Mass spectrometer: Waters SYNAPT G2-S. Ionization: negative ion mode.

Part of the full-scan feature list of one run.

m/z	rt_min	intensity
423.170	8.34	5.5e2
433.238	8.34	4.2e2
271.228	8.35	2.2e3
419.171	8.35	5.9e2
330.175	8.37	5.4e2
363.215	8.39	2.3e3
337.238	8.39	1.5e3
395.153	8.39	1.4e3
955.456	8.40	4.7e3
500.227	8.40	2.7e3
363.181	8.40	2.0e3
277.216	8.40	9.8e2
977.438	8.40	6.7e2
270.214	8.40	3.3e2
333.171	8.45	5.4e3
375.184	8.45	6.5e2
619.290	8.47	4.0e2
663.280	8.47	3.8e2
317.213	8.48	2.3e3
301.144	8.48	6.7e2
552.335	8.48	3.4e2
393.139	8.50	1.0e3
343.229	8.50	6.9e2
361.201	8.50	6.8e2
285.244	8.50	5.7e2
263.129	8.50	5.1e2
457.093	8.50	4.1e2
309.176	8.50	3.4e2
374.169	8.52	7.0e2
649.344	8.52	4.3e2
311.169	8.52	3.6e2
456.089	8.54	7.0e2
306.174	8.54	5.5e2
313.238	8.55	2.6e3
271.228	8.55	2.5e3
479.264	8.55	6.8e2
954.449	8.55	3.6e2
297.244	8.57	5.2e3
269.212	8.57	1.3e3
373.166	8.59	1.8e3
371.245	8.59	1.6e3
487.239	8.59	1.1e3
351.254	8.59	8.8e2
315.255	8.59	8.3e2
243.197	8.59	6.6e2
255.233	8.60	1.4e3
530.303	8.60	1.3e3
555.046	8.60	4.4e2
409.238	8.60	3.4e2
541.025	8.63	3.3e2
431.245	8.67	9.2e2
355.249	8.67	5.6e2
319.228	8.68	5.3e2
478.295	8.72	4.1e3
345.171	8.72	2.0e3
568.334	8.72	5.1e2
279.234	8.72	3.4e2
281.249	8.74	4.2e2
171.947	8.77	5.5e2
395.154	8.79	2.6e3
450.360	8.79	9.0e2
363.215	8.79	8.2e2
311.203	8.79	6.6e2
793.405	8.82	2.0e3
299.260	8.83	5.4e3
717.363	8.83	1.0e3
251.129	8.83	6.5e2
283.229	8.83	6.3e2
385.120	8.83	5.1e2
329.177	8.83	3.6e2
453.195	8.83	3.5e2
369.146	8.85	2.0e3
415.175	8.85	9.0e2
473.183	8.87	3.4e2
447.240	8.88	8.4e2
462.299	8.88	5.2e2
432.167	8.88	3.3e2
492.348	8.90	2.3e3
552.370	8.90	2.2e3
571.292	8.90	2.2e3
429.266	8.90	6.4e2
451.202	8.92	2.8e3
264.161	8.92	6.3e2
367.248	8.94	1.2e3
399.185	8.94	8.0e2
249.151	8.94	7.7e2
271.229	8.94	4.8e2
298.245	8.94	4.0e2
345.246	8.94	3.6e2
269.212	8.95	9.2e2
265.149	8.95	5.1e2
433.237	8.97	3.2e3
359.187	8.97	7.2e2
956.453	8.97	3.6e2
794.409	9.00	9.7e2
437.223	9.00	5.6e2
325.112	9.02	2.0e3
610.376	9.02	1.7e3
777.376	9.02	3.6e2
435.207	9.02	3.4e2
387.219	9.03	1.0e3
377.198	9.03	4.9e2
293.180	9.03	4.9e2
341.111	9.05	3.3e2
505.304	9.07	9.6e2
815.388	9.07	4.2e2
446.180	9.08	4.8e2
745.398	9.10	8.9e2
297.243	9.12	4.3e3
397.169	9.12	9.4e2
309.146	9.12	5.1e2
365.232	9.12	4.6e2
343.191	9.12	3.4e2
292.132	9.14	4.9e3
429.265	9.14	4.1e3
745.395	9.14	1.4e3
269.213	9.14	1.2e3
429.191	9.14	7.5e2
325.185	9.18	4.6e2
265.157	9.20	1.2e3
271.229	9.20	1.1e3
568.363	9.23	3.4e3
508.343	9.23	1.5e3
333.171	9.23	6.3e2
429.289	9.25	3.4e2
385.202	9.27	2.3e3
375.150	9.27	1.1e3
345.205	9.27	1.0e3
339.128	9.30	2.9e3
597.306	9.30	6.4e2
283.110	9.32	5.7e2
431.281	9.34	5.4e3
303.159	9.34	3.3e2
341.143	9.36	6.2e2
735.412	9.36	3.5e2
299.260	9.38	2.0e3
725.424	9.38	4.7e2
435.207	9.38	4.5e2
385.187	9.38	3.6e2
209.080	9.40	3.5e2
325.133	9.42	1.5e3
355.122	9.42	9.1e2
497.253	9.42	8.6e2
285.117	9.42	6.3e2
435.312	9.42	6.3e2
419.207	9.42	5.2e2
379.269	9.42	5.1e2
363.214	9.42	3.9e2
427.181	9.43	9.5e2
509.290	9.43	5.7e2
300.264	9.43	4.2e2
413.234	9.45	4.7e2
381.174	9.45	3.8e2
285.243	9.45	3.4e2
383.190	9.47	1.6e3
449.327	9.47	4.6e2
245.012	9.47	3.3e2
351.148	9.48	2.0e3
321.206	9.48	1.8e3
297.244	9.48	1.4e3
381.138	9.48	1.1e3
409.237	9.48	6.6e2
309.102	9.48	6.5e2
373.168	9.48	4.8e2
443.301	9.48	4.0e2
403.159	9.50	3.8e3
356.161	9.52	9.8e2
529.066	9.52	5.9e2
822.566	9.52	3.3e2
339.201	9.55	4.1e2
483.274	9.56	9.4e2
193.087	9.58	6.1e2
362.207	9.58	4.5e2
435.202	9.58	4.5e2
321.046	9.58	3.3e2
134.894	9.60	3.0e3
551.249	9.60	1.4e3
136.892	9.60	1.1e3
251.130	9.60	1.0e3
552.252	9.60	8.4e2
437.223	9.60	8.0e2
187.097	9.60	4.8e2
431.155	9.60	4.3e2
415.249	9.62	5.5e3
367.264	9.62	1.2e3
255.233	9.62	5.9e2
188.986	9.62	5.5e2
585.364	9.62	4.6e2
435.256	9.62	3.3e2
773.530	9.63	6.4e2
377.274	9.63	5.5e2
705.403	9.65	4.2e2
337.206	9.65	3.3e2
433.333	9.67	1.2e3
369.175	9.67	7.0e2
153.019	9.67	5.1e2
354.151	9.67	3.7e2
772.531	9.68	1.3e3
241.217	9.68	8.9e2
121.029	9.68	7.5e2
233.081	9.68	4.0e2
457.316	9.70	8.0e2
279.234	9.73	1.8e3
248.960	9.73	5.1e2
585.369	9.73	3.5e2
129.975	9.73	3.3e2
367.158	9.75	5.1e3
267.234	9.75	6.3e2
435.206	9.75	5.6e2
248.104	9.75	4.4e2
402.153	9.76	5.7e2
299.262	9.76	4.5e2
429.191	9.76	3.3e2
657.343	9.78	3.1e3
385.164	9.78	1.4e3
429.266	9.78	8.7e2
118.925	9.80	6.0e2
135.971	9.82	7.0e2
773.535	9.82	5.5e2
572.294	9.82	3.5e2
545.316	9.83	6.0e2
204.981	9.83	4.2e2
431.193	9.87	1.2e3
471.334	9.87	4.2e2
860.591	9.88	8.1e2
485.350	9.88	7.5e2
555.046	9.88	3.8e2
541.031	9.91	4.1e2
860.582	9.95	9.0e2
432.197	9.95	3.9e2
384.156	9.96	8.3e2
299.259	9.96	8.2e2
433.189	9.96	6.1e2
391.224	9.96	4.9e2
351.217	9.96	4.2e2
353.164	9.98	3.9e3
323.221	9.98	2.0e3
383.153	9.98	1.9e3
168.989	9.98	4.5e2
539.053	10.00	3.6e2
379.179	10.02	3.7e3
499.364	10.02	9.0e2
437.222	10.02	7.4e2
339.202	10.02	5.3e2
491.361	10.02	4.3e2
393.174	10.02	3.6e2
349.236	10.03	2.8e3
409.170	10.03	1.8e3
735.358	10.03	5.3e2
384.192	10.07	7.6e2
399.179	10.07	6.3e2
407.190	10.10	1.4e3
353.143	10.10	7.6e2
200.858	10.11	1.7e3
685.374	10.13	9.7e2
327.255	10.13	3.9e2
283.136	10.13	3.3e2
194.905	10.15	8.6e2
416.171	10.15	4.1e2
369.174	10.16	4.9e3
199.851	10.16	7.7e2
283.140	10.16	4.2e2
216.854	10.18	1.6e3
423.328	10.18	5.0e2
256.846	10.18	4.5e2
370.175	10.20	6.5e2
323.107	10.22	5.2e2
433.332	10.22	4.3e2
421.040	10.22	3.5e2
433.060	10.23	5.5e2
864.611	10.23	5.1e2
350.126	10.23	4.9e2
553.289	10.23	3.6e2
409.237	10.23	3.3e2
333.136	10.25	1.6e3
405.066	10.25	8.4e2
802.575	10.25	6.5e2
307.159	10.25	3.9e2
365.073	10.28	1.1e3
827.567	10.28	4.2e2
282.992	10.28	3.6e2
369.174	10.30	3.0e3
862.599	10.30	2.9e3
777.566	10.30	2.0e3
908.514	10.30	1.0e3
853.572	10.30	4.5e2
803.580	10.31	4.1e2
976.502	10.31	3.3e2
827.557	10.33	6.2e2
1005.498	10.33	3.4e2
669.461	10.35	1.4e3
905.574	10.35	1.1e3
117.928	10.35	8.7e2
828.551	10.35	5.0e2
920.545	10.38	9.4e2
909.518	10.38	7.5e2
972.561	10.38	5.5e2
802.581	10.38	4.4e2
778.562	10.40	4.0e2
904.572	10.42	1.8e3
936.510	10.42	9.0e2
238.836	10.43	7.8e2
776.562	10.46	3.0e3
476.279	10.46	9.5e2
826.556	10.46	7.8e2
921.549	10.46	4.1e2
409.237	10.46	3.9e2
365.141	10.50	7.9e2
988.533	10.50	4.9e2
222.841	10.51	5.1e2
309.153	10.56	5.3e2
453.398	10.56	4.0e2
905.581	10.58	5.8e2
397.078	10.58	5.8e2
477.281	10.58	3.8e2
369.303	10.60	9.1e2
377.162	10.60	8.8e2
409.100	10.60	6.3e2
449.095	10.60	4.0e2
347.152	10.64	3.6e2
283.264	10.66	3.6e3
381.195	10.66	1.5e3
351.252	10.66	9.7e2
321.174	10.66	7.3e2
411.185	10.66	6.2e2
904.582	10.66	5.8e2
409.313	10.68	4.0e3
409.207	10.68	1.2e3
149.995	10.70	4.2e2
826.559	10.70	3.7e2
386.238	10.73	5.0e2
201.859	10.75	4.2e2
920.543	10.75	4.1e2
839.592	10.75	3.7e2
144.923	10.80	1.6e3
599.321	10.80	3.9e2
217.854	10.80	3.3e2
421.189	10.83	7.1e2
453.126	10.83	3.7e2
207.995	10.84	4.2e2
333.135	10.84	4.1e2
383.318	10.86	8.4e2
135.894	10.86	4.2e2
396.148	10.86	3.7e2
313.166	10.88	2.6e3
561.150	10.88	3.6e2
489.215	10.90	2.0e3
100.933	10.90	1.5e3
521.154	10.90	1.1e3
505.189	10.90	6.9e2
323.170	10.90	5.9e2
481.183	10.90	4.4e2
589.141	10.90	4.1e2
398.230	10.91	1.8e3
424.229	10.91	6.4e2
479.187	10.91	4.4e2
479.082	10.91	4.3e2
465.217	10.91	3.9e2
183.012	10.93	1.2e3
411.095	10.93	1.1e3
314.170	10.93	5.9e2
369.128	10.93	4.7e2
367.359	10.93	4.1e2
323.190	10.95	2.7e3
379.157	10.95	2.4e3
461.094	10.95	4.9e2
522.156	10.95	4.2e2
467.283	10.95	4.0e2
561.140	10.95	3.6e2
395.129	10.95	3.5e2
467.061	10.95	3.4e2
361.168	10.96	2.0e3
393.105	10.96	8.0e2
351.138	10.96	5.8e2
433.098	10.96	4.2e2
377.142	10.96	4.0e2
441.254	10.98	4.7e3
451.087	10.98	4.8e2
838.597	10.98	4.4e2
222.840	11.01	4.1e2
572.295	11.01	3.5e2
485.280	11.03	2.7e3
327.127	11.03	3.7e2
904.565	11.03	3.5e2
776.502	11.04	6.6e2
529.307	11.06	1.6e3
573.334	11.06	7.3e2
314.166	11.06	3.7e2
327.180	11.08	4.1e2
571.291	11.11	6.4e2
367.217	11.15	2.0e3
118.925	11.16	5.1e2
667.518	11.19	3.7e2
425.110	11.26	5.6e2
599.323	11.26	3.6e2
410.159	11.28	3.8e2
405.193	11.30	6.1e2
411.243	11.31	1.1e3
391.226	11.33	1.1e3
397.228	11.33	6.2e2
